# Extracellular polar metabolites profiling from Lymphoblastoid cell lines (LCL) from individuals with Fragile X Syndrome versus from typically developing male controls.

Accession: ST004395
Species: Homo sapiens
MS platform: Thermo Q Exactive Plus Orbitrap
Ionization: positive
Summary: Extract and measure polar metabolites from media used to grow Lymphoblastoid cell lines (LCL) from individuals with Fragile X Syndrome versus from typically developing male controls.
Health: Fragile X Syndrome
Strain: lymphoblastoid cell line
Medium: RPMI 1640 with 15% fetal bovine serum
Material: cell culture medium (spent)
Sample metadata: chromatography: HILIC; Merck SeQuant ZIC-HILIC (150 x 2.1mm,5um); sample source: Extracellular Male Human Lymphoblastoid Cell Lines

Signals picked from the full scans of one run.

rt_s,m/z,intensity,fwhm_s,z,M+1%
930,184.169,3.0e4,16,-,-
930,154.097,2.9e4,22,-,-
930,258.206,2.9e4,20,-,-
930,221.074,2.7e4,13,-,-
930,164.128,2.7e4,28,-,-
930,121.040,2.5e4,15,-,-
931,149.096,2.9e4,16,-,-
931,212.212,2.7e4,12,-,-
931,201.972,2.6e4,12,-,-
931,279.101,2.5e4,28,-,-
931,373.321,2.4e4,6,-,-
932,130.154,4.3e4,82,-,-
932,237.163,2.0e4,16,-,-
934,157.170,2.7e4,12,-,-
934,251.200,2.6e4,25,-,-
934,129.139,2.3e4,19,-,-
935,134.071,2.2e4,9,-,-
937,183.113,2.9e4,13,-,-
937,172.146,2.6e4,31,-,-
937,133.076,2.6e4,23,-,-
937,121.101,2.4e4,25,-,-
938,138.103,3.0e4,50,-,-
938,178.107,2.7e4,16,-,-
940,196.064,3.0e4,73,-,-
940,179.126,2.3e4,13,-,-
940,115.954,2.0e4,25,-,-
940,158.992,2.0e4,19,-,-
940,150.063,1.8e4,10,-,-
941,236.998,2.1e4,22,-,-
941,258.939,2.0e4,10,-,-
941,192.102,2.0e4,13,-,-
943,190.050,3.3e4,31,-,-
943,188.107,3.2e4,41,-,-
943,452.880,2.8e4,19,-,-
943,142.097,2.7e4,29,-,-
943,74.103,2.4e4,10,-,-
943,105.070,2.4e4,34,-,-
943,198.185,2.4e4,22,-,-
946,153.077,3.0e4,19,-,-
946,164.070,2.4e4,6,-,-
946,210.196,2.3e4,22,-,-
947,148.060,2.6e4,18,-,-
947,297.960,2.6e4,10,-,-
947,187.108,2.5e4,22,-,-
949,123.092,3.4e4,38,-,-
949,137.082,2.8e4,42,-,-
949,110.097,2.7e4,35,-,-
949,198.124,2.1e4,15,-,-
949,111.020,2.0e4,16,-,-
949,286.958,2.0e4,10,-,-
950,164.120,4.0e4,146,-,-
950,134.060,2.6e4,12,-,-
950,185.128,2.3e4,20,-,-
952,174.131,3.7e4,64,-,-
952,108.058,2.5e4,28,-,-
953,108.081,3.5e4,29,-,-
953,251.200,2.5e4,19,-,-
953,219.983,2.3e4,35,-,-
953,96.958,2.3e4,13,-,-
953,175.131,2.1e4,23,-,-
954,75.103,2.6e4,12,-,-
954,268.176,2.3e4,25,-,-
956,232.169,3.4e4,63,-,-
956,150.063,2.5e4,20,-,-
957,155.081,3.3e4,67,-,-
957,185.117,2.9e4,32,-,-
957,199.169,2.7e4,50,-,-
957,162.929,2.7e4,22,-,-
957,120.102,2.5e4,12,-,-
957,291.252,2.3e4,12,-,-
959,140.037,2.1e4,19,-,-
959,221.074,2.1e4,10,-,-
960,297.960,3.6e4,19,-,-
960,123.117,2.9e4,18,-,-
962,122.060,2.7e4,25,-,-
962,373.321,2.7e4,34,-,-
962,171.157,2.2e4,12,-,-
963,104.082,4.8e4,37,-,-
963,214.099,3.8e4,29,-,-
963,179.118,2.0e4,13,-,-
965,199.996,3.0e4,40,-,-
965,196.064,2.7e4,23,-,-
965,203.052,2.6e4,37,-,-
965,160.133,2.2e4,13,-,-
966,227.164,2.9e4,54,-,-
966,610.183,2.2e4,22,-,-
968,121.040,2.6e4,18,-,-
968,119.090,2.2e4,20,-,-
969,127.050,3.0e4,23,-,-
969,170.154,2.9e4,22,-,-
969,292.102,2.5e4,15,-,-
969,186.185,2.3e4,18,-,-
971,200.164,3.5e4,40,-,-
971,170.092,2.5e4,28,-,-
971,220.169,2.1e4,22,-,-
972,198.124,3.3e4,22,-,-
972,121.101,2.4e4,15,-,-
975,120.102,2.6e4,13,-,-
975,187.225,2.2e4,15,-,-
976,184.170,2.8e4,35,-,-
976,134.060,2.6e4,22,-,-
976,256.870,2.2e4,7,-,-
979,133.076,2.3e4,10,-,-
981,164.128,2.2e4,15,-,-
